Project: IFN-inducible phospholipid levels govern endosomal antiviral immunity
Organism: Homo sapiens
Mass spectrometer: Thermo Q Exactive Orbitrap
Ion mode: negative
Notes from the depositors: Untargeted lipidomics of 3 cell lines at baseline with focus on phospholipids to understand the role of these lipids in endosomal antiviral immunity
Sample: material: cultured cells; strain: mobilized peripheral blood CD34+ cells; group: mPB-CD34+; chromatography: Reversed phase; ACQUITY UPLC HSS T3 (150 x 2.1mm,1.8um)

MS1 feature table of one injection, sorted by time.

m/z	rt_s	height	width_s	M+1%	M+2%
901.5976	872	7.9e3	15	-	-
834.6232	873	8.7e3	19	-	-
267.1977	873	8.0e3	33	-	-
455.2522	873	7.9e3	10	-	-
536.1680	874	9.9e3	13	-	-
162.0339	874	6.8e3	40	-	-
191.1077	876	1.1e4	92	-	-
193.8395	876	1.1e4	55	-	-
298.2479	876	1.0e4	7	-	-
371.1571	876	9.5e3	41	-	-
801.6226	876	7.5e3	13	-	-
934.6577	877	1.1e4	15	-	-
934.7327	877	1.0e4	42	-	-
244.9660	877	9.5e3	8	-	-
197.0205	877	7.6e3	10	-	-
843.6548	879	3.6e4	188	-	-
212.9794	879	1.9e4	306	-	-
1105.9707	879	1.6e4	71	-	-
797.5959	879	1.3e4	139	-	-
1305.9598	879	1.2e4	14	-	-
420.3246	879	1.0e4	46	-	-
772.4558	879	1.0e4	15	-	-
210.9316	879	9.8e3	71	-	-
537.3240	879	9.0e3	21	-	-
543.1646	879	8.4e3	11	-	-
559.3101	879	8.0e3	18	-	-
197.9632	879	7.8e3	15	-	-
495.1414	880	1.3e4	37	-	-
717.5737	880	8.0e3	7	-	-
895.6619	881	1.6e4	92	-	-
397.1609	881	1.1e4	58	-	-
154.0504	881	9.2e3	57	-	-
298.9442	883	2.8e4	71	-	-
878.6688	883	2.5e4	219	-	-
212.0059	883	2.3e4	300	-	-
215.0516	883	1.7e4	212	-	-
213.0157	883	1.4e4	107	-	-
801.6075	883	1.4e4	39	-	-
178.8802	883	1.3e4	73	-	-
412.1218	883	1.1e4	62	-	-
840.6157	883	1.0e4	8	-	-
979.6812	883	1.0e4	39	-	-
160.0723	883	9.3e3	37	-	-
858.6829	883	8.9e3	10	-	-
342.2005	883	8.3e3	11	-	-
183.0047	883	8.3e3	26	-	-
515.3914	883	8.2e3	13	-	-
700.5313	884	3.3e4	22	46	-
937.7068	884	1.8e4	180	-	-
196.9943	884	9.1e3	17	-	-
888.6729	884	8.1e3	6	-	-
421.2046	887	3.4e4	188	22	-
423.1632	887	1.2e4	62	-	-
692.5428	887	1.2e4	52	-	-
737.5971	887	1.1e4	7	-	-
475.3239	887	1.0e4	44	-	-
355.1131	887	1.0e4	58	-	-
248.0808	887	9.3e3	11	-	-
939.6344	887	9.3e3	27	-	-
762.5687	887	8.2e3	22	-	-
481.1253	888	1.2e4	67	-	-
927.6831	888	1.2e4	47	-	-
275.9308	888	8.3e3	19	-	-
606.4505	888	7.8e3	11	-	-
861.7027	890	2.3e4	48	-	-
757.4092	890	9.7e3	8	-	-
371.1254	890	9.1e3	14	-	-
520.3534	890	8.5e3	10	-	-
185.0818	890	7.4e3	11	-	-
478.1514	891	1.1e4	55	-	-
230.9867	891	9.6e3	15	-	-
797.4041	891	8.5e3	7	-	-
876.6845	893	3.2e4	39	-	-
489.1925	893	1.8e4	113	-	-
914.6890	893	1.2e4	57	-	-
980.6829	893	6.7e3	15	-	-
238.9487	894	1.4e4	166	-	-
739.6603	894	1.2e4	12	-	-
727.5505	894	1.0e4	15	-	-
543.1644	894	9.8e3	20	-	-
529.1486	894	9.1e3	16	-	-
347.9552	894	7.8e3	21	-	-
187.1338	894	7.4e3	19	-	-
941.6994	895	2.0e4	46	-	-
795.6001	895	1.7e4	30	64	-
1205.9635	895	1.2e4	29	-	-
492.1672	895	1.1e4	51	-	-
265.0122	895	9.9e3	57	-	-
938.7059	895	9.1e3	19	-	-
799.6746	895	7.4e3	14	-	-
919.7140	897	3.2e4	216	-	-
411.1668	897	1.9e4	258	-	-
846.6632	897	1.8e4	44	57	-
282.2450	897	9.5e3	11	-	-
709.5330	897	9.1e3	33	-	-
426.9838	897	8.8e3	15	-	-
849.6649	898	1.3e4	40	-	-
279.1646	898	8.8e3	40	-	-
896.6566	898	7.6e3	14	-	-
162.9394	899	1.1e4	61	-	-
